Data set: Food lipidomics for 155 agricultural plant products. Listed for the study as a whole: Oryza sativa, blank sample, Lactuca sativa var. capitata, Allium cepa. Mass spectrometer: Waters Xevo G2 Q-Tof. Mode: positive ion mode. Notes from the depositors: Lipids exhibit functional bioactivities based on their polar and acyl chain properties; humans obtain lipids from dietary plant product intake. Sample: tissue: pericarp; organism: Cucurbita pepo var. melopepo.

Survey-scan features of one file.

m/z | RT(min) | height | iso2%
118.088 | 0.28 | 1.0e3 | -
165.056 | 0.28 | 8.2e2 | -
275.068 | 0.28 | 8.1e2 | -
163.065 | 0.28 | 7.2e2 | -
203.144 | 0.28 | 5.3e2 | -
136.065 | 0.28 | 3.6e2 | -
395.081 | 0.28 | 2.9e2 | -
150.062 | 0.29 | 5.9e2 | -
198.100 | 0.29 | 5.8e2 | -
335.077 | 0.29 | 4.6e2 | -
146.123 | 0.29 | 3.5e2 | -
283.102 | 0.29 | 3.4e2 | -
206.102 | 0.29 | 3.1e2 | -
413.187 | 0.29 | 3.0e2 | -
159.090 | 0.29 | 2.8e2 | -
135.102 | 0.29 | 2.6e2 | -
190.099 | 0.31 | 1.4e3 | -
465.103 | 0.31 | 1.3e3 | -
182.193 | 0.31 | 9.3e2 | -
209.203 | 0.31 | 7.7e2 | -
640.195 | 0.31 | 4.3e2 | -
191.106 | 0.31 | 2.5e2 | -
211.172 | 0.32 | 1.2e3 | -
457.221 | 0.32 | 8.8e2 | -
395.205 | 0.32 | 5.7e2 | -
649.112 | 0.32 | 5.6e2 | -
213.126 | 0.32 | 5.1e2 | -
298.097 | 0.32 | 4.8e2 | -
595.159 | 0.32 | 4.5e2 | -
318.071 | 0.32 | 4.0e2 | -
517.072 | 0.32 | 3.2e2 | -
251.186 | 0.33 | 9.3e2 | -
172.134 | 0.33 | 8.9e2 | -
647.156 | 0.33 | 8.5e2 | -
155.108 | 0.33 | 7.3e2 | -
412.224 | 0.33 | 6.6e2 | -
191.142 | 0.33 | 6.5e2 | -
441.246 | 0.33 | 6.2e2 | -
241.140 | 0.33 | 5.2e2 | -
175.110 | 0.33 | 4.5e2 | -
189.040 | 0.33 | 4.2e2 | -
193.160 | 0.33 | 4.0e2 | -
303.100 | 0.33 | 3.8e2 | -
554.244 | 0.33 | 1.1e3 | -
197.119 | 0.33 | 8.5e2 | -
182.990 | 0.33 | 4.6e2 | -
171.103 | 0.33 | 4.1e2 | -
267.158 | 0.33 | 2.9e2 | -
137.070 | 0.33 | 2.8e2 | -
228.167 | 0.33 | 2.6e2 | -
189.128 | 0.34 | 8.1e2 | -
130.053 | 0.34 | 6.0e2 | -
183.101 | 0.34 | 5.3e2 | -
147.078 | 0.34 | 3.8e2 | -
193.135 | 0.34 | 3.6e2 | -
169.087 | 0.34 | 3.3e2 | -
381.092 | 0.34 | 3.3e2 | -
215.163 | 0.34 | 3.0e2 | -
181.124 | 0.34 | 2.8e2 | -
155.976 | 0.35 | 8.7e2 | -
231.159 | 0.35 | 4.5e2 | -
223.139 | 0.35 | 3.8e2 | -
633.145 | 0.35 | 3.7e2 | -
675.298 | 0.35 | 3.4e2 | -
440.250 | 0.35 | 1.0e3 | -
212.124 | 0.35 | 8.9e2 | -
173.119 | 0.35 | 8.8e2 | -
200.074 | 0.35 | 8.1e2 | -
149.096 | 0.35 | 6.5e2 | -
208.139 | 0.35 | 1.1e3 | -
200.070 | 0.35 | 9.9e2 | -
191.146 | 0.35 | 6.2e2 | -
163.110 | 0.35 | 4.6e2 | -
200.165 | 0.35 | 2.4e2 | -
247.134 | 0.36 | 1.4e3 | -
461.188 | 0.36 | 6.7e2 | -
205.125 | 0.36 | 2.5e2 | -
317.211 | 0.36 | 4.4e2 | -
216.136 | 0.36 | 2.6e2 | -
211.141 | 0.36 | 2.5e2 | -
180.105 | 0.37 | 7.4e2 | -
226.178 | 0.37 | 3.9e2 | -
146.985 | 0.37 | 2.6e2 | -
163.134 | 0.37 | 7.4e2 | -
172.152 | 0.37 | 4.8e2 | -
314.048 | 0.38 | 2.6e2 | -
101.061 | 0.38 | 2.4e2 | -
180.102 | 0.38 | 1.1e3 | -
335.200 | 0.38 | 4.1e2 | -
178.124 | 0.39 | 1.1e3 | -
182.986 | 0.39 | 6.6e2 | -
643.270 | 0.39 | 2.6e2 | -
149.934 | 0.39 | 8.8e2 | -
465.104 | 0.39 | 4.5e2 | -
340.229 | 0.39 | 4.3e2 | -
228.165 | 0.39 | 2.5e2 | -
255.160 | 0.39 | 2.4e2 | -
188.960 | 0.40 | 6.0e2 | -
217.113 | 0.40 | 5.0e2 | -
334.055 | 0.40 | 4.5e2 | -
247.128 | 0.40 | 3.3e2 | -
231.159 | 0.40 | 4.7e2 | -
336.050 | 0.40 | 3.4e2 | -
141.962 | 0.41 | 4.0e2 | -
208.134 | 0.41 | 6.0e2 | -
611.162 | 0.41 | 5.9e2 | -
184.104 | 0.41 | 4.3e2 | -
211.134 | 0.41 | 3.4e2 | -
187.131 | 0.42 | 5.7e2 | -
180.099 | 0.42 | 5.5e2 | -
284.192 | 0.42 | 3.0e2 | -
290.067 | 0.42 | 2.5e2 | -
185.109 | 0.42 | 7.0e2 | -
182.981 | 0.42 | 4.2e2 | -
269.168 | 0.42 | 2.6e2 | -
226.183 | 0.42 | 5.2e2 | -
180.102 | 0.42 | 5.2e2 | -
316.924 | 0.42 | 3.1e2 | -
155.970 | 0.42 | 2.9e2 | -
198.097 | 0.42 | 2.7e2 | -
291.180 | 0.43 | 6.4e2 | -
149.024 | 0.43 | 6.2e2 | -
228.194 | 0.43 | 4.5e2 | -
187.128 | 0.43 | 4.8e2 | -
188.966 | 0.44 | 4.0e2 | -
213.103 | 0.44 | 1.4e3 | -
188.957 | 0.45 | 5.4e2 | -
200.068 | 0.45 | 4.8e2 | -
181.124 | 0.45 | 1.1e3 | -
147.933 | 0.45 | 7.3e2 | -
237.182 | 0.45 | 2.8e2 | -
182.989 | 0.45 | 1.3e3 | -
199.133 | 0.46 | 9.3e2 | -
273.169 | 0.46 | 3.5e2 | -
611.159 | 0.46 | 3.0e2 | -
279.090 | 0.47 | 2.4e2 | -
213.105 | 0.48 | 1.2e3 | -
232.135 | 0.48 | 3.3e2 | -
228.202 | 0.48 | 6.6e2 | -
169.088 | 0.48 | 2.7e2 | -
170.131 | 0.48 | 7.4e2 | -
270.072 | 0.48 | 3.5e2 | -
271.213 | 0.48 | 2.6e2 | -
144.984 | 0.49 | 1.0e3 | -
213.153 | 0.49 | 3.0e2 | -
188.960 | 0.49 | 8.7e2 | -
219.175 | 0.49 | 4.7e2 | -
190.960 | 0.50 | 1.1e3 | -
391.286 | 0.50 | 3.0e2 | -
149.022 | 0.50 | 3.8e2 | -
283.186 | 0.51 | 8.4e2 | -
146.982 | 0.51 | 5.5e2 | -
362.083 | 0.51 | 4.6e2 | -
141.961 | 0.51 | 2.7e2 | -
255.159 | 0.51 | 5.5e2 | -
318.127 | 0.51 | 2.5e2 | -
215.160 | 0.51 | 7.3e2 | -
171.143 | 0.51 | 3.9e2 | -
228.196 | 0.52 | 5.1e2 | -
293.137 | 0.52 | 4.4e2 | -
207.157 | 0.52 | 3.8e2 | -
193.129 | 0.52 | 3.7e2 | -
331.221 | 0.52 | 2.6e2 | -
173.155 | 0.54 | 4.2e2 | -
171.152 | 0.54 | 2.7e2 | -
234.058 | 0.54 | 2.6e2 | -
182.986 | 0.55 | 8.3e2 | -
249.205 | 0.56 | 1.2e3 | -
193.120 | 0.56 | 2.9e2 | -
170.131 | 0.58 | 4.4e2 | -
149.933 | 0.59 | 4.0e2 | -
155.982 | 0.59 | 3.4e2 | -
284.183 | 0.59 | 2.8e2 | -
271.211 | 0.61 | 7.5e2 | -
275.202 | 0.62 | 3.4e2 | -
167.996 | 0.67 | 1.0e3 | -
170.128 | 0.67 | 6.2e2 | -
275.195 | 0.67 | 2.5e2 | -
269.143 | 0.68 | 2.5e2 | -
288.285 | 0.70 | 7.4e2 | -
181.123 | 0.70 | 4.4e2 | -
213.148 | 0.72 | 3.9e2 | -
274.270 | 0.72 | 3.6e2 | -
211.134 | 0.72 | 4.4e2 | -
391.297 | 0.72 | 2.6e2 | -
149.934 | 0.73 | 3.8e2 | -
188.958 | 0.73 | 3.8e2 | -
149.929 | 0.74 | 3.9e2 | -
171.150 | 0.74 | 3.5e2 | -
219.160 | 0.74 | 3.2e2 | -
185.105 | 0.75 | 1.1e3 | -
170.133 | 0.75 | 6.9e2 | -
335.959 | 0.75 | 3.8e2 | -
244.265 | 0.75 | 2.5e2 | -
207.163 | 0.76 | 2.8e2 | -
197.004 | 0.77 | 1.2e3 | -
211.123 | 0.77 | 7.0e2 | -
182.990 | 0.77 | 7.0e2 | -
216.031 | 0.77 | 4.5e2 | -
181.128 | 0.78 | 3.4e2 | -
218.157 | 0.79 | 1.4e3 | -
244.261 | 0.79 | 3.4e2 | -
190.957 | 0.79 | 3.4e2 | -
257.168 | 0.80 | 3.4e2 | -
202.126 | 0.82 | 2.9e2 | -
182.985 | 0.83 | 8.0e2 | -
190.963 | 0.83 | 2.7e2 | -
288.291 | 0.84 | 1.0e3 | -
184.098 | 0.85 | 6.2e2 | -
171.154 | 0.85 | 2.7e2 | -
294.207 | 0.85 | 2.6e2 | -
325.236 | 0.85 | 6.0e2 | -
209.188 | 0.85 | 3.3e2 | -
135.118 | 0.85 | 3.2e2 | -
170.128 | 0.86 | 6.8e2 | -
188.955 | 0.86 | 5.6e2 | -
171.143 | 0.86 | 2.5e2 | -
289.295 | 0.87 | 2.6e2 | -
249.199 | 0.88 | 4.2e2 | -
244.268 | 0.88 | 2.5e2 | -
181.124 | 0.89 | 1.2e3 | -
207.166 | 0.89 | 4.1e2 | -
311.169 | 0.90 | 2.6e2 | -
196.994 | 0.91 | 4.1e2 | -
493.353 | 0.93 | 4.0e2 | -
149.022 | 0.93 | 2.5e2 | -
249.196 | 0.93 | 4.0e2 | -
220.171 | 0.94 | 8.4e2 | -
318.208 | 0.96 | 5.1e2 | -
171.153 | 0.97 | 3.5e2 | -
317.195 | 0.98 | 1.2e3 | -
255.190 | 0.98 | 2.4e2 | -
197.001 | 0.99 | 1.2e3 | -
277.181 | 1.00 | 9.1e2 | -
149.937 | 1.00 | 5.9e2 | -
217.106 | 1.02 | 3.2e2 | -
207.162 | 1.02 | 2.6e2 | -
391.270 | 1.04 | 4.8e2 | -
304.285 | 1.04 | 2.5e2 | -
170.128 | 1.05 | 4.3e2 | -
267.180 | 1.05 | 5.1e2 | -
364.264 | 1.06 | 4.0e2 | -
408.298 | 1.06 | 3.7e2 | -
222.122 | 1.06 | 2.8e2 | -
129.104 | 1.07 | 2.5e2 | -
182.986 | 1.07 | 5.4e2 | -
149.023 | 1.07 | 3.0e2 | -
219.175 | 1.07 | 2.6e2 | -
188.960 | 1.07 | 7.5e2 | -
207.168 | 1.07 | 4.4e2 | -
190.959 | 1.08 | 9.1e2 | -
347.242 | 1.09 | 1.0e3 | -
144.984 | 1.09 | 8.0e2 | -
269.197 | 1.09 | 3.2e2 | -
147.933 | 1.10 | 9.0e2 | -
271.319 | 1.10 | 4.0e2 | -
288.251 | 1.10 | 3.9e2 | -
279.174 | 1.10 | 2.6e2 | -
375.245 | 1.10 | 3.9e2 | -
171.148 | 1.11 | 7.3e2 | -
146.982 | 1.11 | 6.5e2 | -
269.202 | 1.11 | 6.0e2 | -
235.173 | 1.11 | 2.8e2 | -
270.315 | 1.12 | 1.2e3 | -
195.135 | 1.12 | 2.6e2 | -
188.955 | 1.13 | 7.6e2 | -
190.964 | 1.13 | 5.2e2 | -
170.132 | 1.13 | 5.6e2 | -
216.031 | 1.13 | 2.9e2 | -
364.270 | 1.13 | 3.4e2 | -
268.195 | 1.13 | 3.0e2 | -
149.933 | 1.14 | 1.0e3 | -
297.197 | 1.14 | 9.0e2 | -
269.192 | 1.15 | 4.1e2 | -
391.285 | 1.15 | 4.0e2 | -
267.181 | 1.15 | 2.9e2 | -
599.405 | 1.15 | 2.9e2 | -
277.218 | 1.15 | 7.5e2 | -
267.149 | 1.15 | 3.2e2 | -
600.421 | 1.15 | 2.5e2 | -
391.264 | 1.16 | 4.4e2 | -
170.128 | 1.16 | 4.2e2 | -
147.932 | 1.16 | 1.2e3 | -
182.987 | 1.16 | 7.8e2 | -
373.256 | 1.16 | 3.0e2 | -
144.989 | 1.17 | 6.1e2 | -
297.203 | 1.17 | 5.9e2 | -
170.131 | 1.17 | 5.3e2 | -
188.964 | 1.18 | 8.5e2 | -
211.114 | 1.18 | 2.6e2 | -
216.035 | 1.18 | 2.5e2 | -
144.982 | 1.19 | 9.0e2 | -
197.006 | 1.19 | 5.4e2 | -
262.221 | 1.19 | 3.8e2 | -
281.171 | 1.19 | 3.3e2 | -
279.183 | 1.19 | 2.6e2 | -
190.959 | 1.19 | 8.7e2 | -
200.205 | 1.19 | 7.3e2 | -
267.188 | 1.19 | 5.6e2 | -
218.159 | 1.19 | 4.4e2 | -
599.417 | 1.20 | 3.5e2 | -
155.973 | 1.20 | 3.8e2 | -
207.053 | 1.21 | 7.3e2 | -
340.162 | 1.21 | 2.8e2 | -
144.985 | 1.22 | 9.0e2 | -
331.102 | 1.22 | 8.5e2 | -
170.128 | 1.22 | 4.6e2 | -
326.146 | 1.22 | 8.4e2 | -
188.961 | 1.22 | 8.2e2 | -
267.178 | 1.22 | 6.0e2 | -
417.018 | 1.22 | 4.0e2 | -
218.153 | 1.22 | 4.1e2 | -
197.003 | 1.23 | 9.5e2 | -
316.326 | 1.23 | 4.7e2 | -
318.293 | 1.23 | 3.5e2 | -
200.200 | 1.24 | 1.0e3 | -
196.999 | 1.24 | 8.3e2 | -
207.055 | 1.25 | 3.9e2 | -
167.036 | 1.26 | 4.6e2 | -
235.045 | 1.27 | 9.1e2 | -
295.110 | 1.27 | 4.3e2 | -
182.980 | 1.27 | 3.2e2 | -
150.028 | 1.27 | 2.6e2 | -
155.977 | 1.28 | 7.1e2 | -
520.321 | 1.28 | 6.6e2 | -
300.996 | 1.28 | 5.9e2 | -
149.931 | 1.28 | 3.8e2 | -
364.320 | 1.28 | 3.6e2 | -
188.954 | 1.28 | 2.8e2 | -
209.080 | 1.29 | 7.9e2 | -
300.988 | 1.29 | 6.8e2 | -
211.107 | 1.29 | 4.6e2 | -
155.047 | 1.29 | 2.6e2 | -
251.128 | 1.29 | 6.3e2 | -
216.034 | 1.29 | 3.3e2 | -
258.109 | 1.30 | 4.2e2 | -
207.155 | 1.30 | 3.9e2 | -
150.024 | 1.31 | 2.7e2 | -
299.281 | 1.33 | 7.9e2 | -
171.150 | 1.33 | 3.6e2 | -
477.277 | 1.33 | 3.5e2 | -
146.980 | 1.33 | 3.5e2 | -
282.172 | 1.34 | 5.1e2 | -
335.258 | 1.35 | 5.0e2 | -
149.931 | 1.35 | 1.0e3 | -
146.985 | 1.35 | 2.7e2 | -
156.114 | 1.35 | 2.6e2 | -
601.430 | 1.36 | 6.5e2 | -
205.080 | 1.36 | 4.0e2 | -
169.086 | 1.36 | 2.6e2 | -
118.088 | 1.36 | 2.5e2 | -
316.323 | 1.36 | 5.4e2 | -
207.159 | 1.37 | 2.8e2 | -
332.313 | 1.38 | 4.8e2 | -
198.097 | 1.38 | 2.6e2 | -
391.289 | 1.38 | 2.9e2 | -
332.334 | 1.39 | 2.5e2 | -
1282.680 | 1.40 | 2.9e2 | -
247.223 | 1.40 | 2.7e2 | -
155.981 | 1.40 | 3.4e2 | -
277.216 | 1.40 | 5.7e2 | -
476.280 | 1.41 | 1.2e3 | -
520.335 | 1.41 | 3.8e2 | -
601.442 | 1.42 | 3.0e2 | -
332.330 | 1.42 | 3.4e2 | -
155.977 | 1.43 | 3.9e2 | -
301.219 | 1.43 | 3.8e2 | -
599.409 | 1.43 | 2.8e2 | -
144.985 | 1.43 | 7.4e2 | -
188.959 | 1.43 | 9.6e2 | -
316.280 | 1.44 | 1.3e3 | -
279.230 | 1.44 | 3.2e2 | -
199.169 | 1.44 | 2.9e2 | -
476.287 | 1.44 | 5.4e2 | -
147.937 | 1.44 | 5.1e2 | -
146.985 | 1.44 | 2.8e2 | -
391.281 | 1.44 | 2.7e2 | -
197.002 | 1.45 | 7.8e2 | -
332.338 | 1.45 | 3.9e2 | -
171.149 | 1.45 | 2.9e2 | -
181.129 | 1.45 | 3.0e2 | -
476.274 | 1.46 | 6.3e2 | -
336.267 | 1.46 | 3.6e2 | -
149.026 | 1.46 | 2.7e2 | -
316.285 | 1.46 | 1.4e3 | -
533.339 | 1.46 | 5.5e2 | -
816.785 | 1.46 | 5.3e2 | -
144.981 | 1.46 | 9.5e2 | -
515.321 | 1.46 | 4.6e2 | -
155.968 | 1.47 | 2.8e2 | -
546.354 | 1.47 | 2.8e2 | -
190.961 | 1.47 | 8.4e2 | -
533.351 | 1.47 | 8.2e2 | -
221.152 | 1.47 | 3.7e2 | -
817.098 | 1.47 | 2.7e2 | -
354.270 | 1.48 | 1.1e3 | -
319.301 | 1.48 | 9.8e2 | -
546.368 | 1.48 | 5.0e2 | -
602.428 | 1.49 | 2.9e2 | -
817.450 | 1.49 | 2.7e2 | -
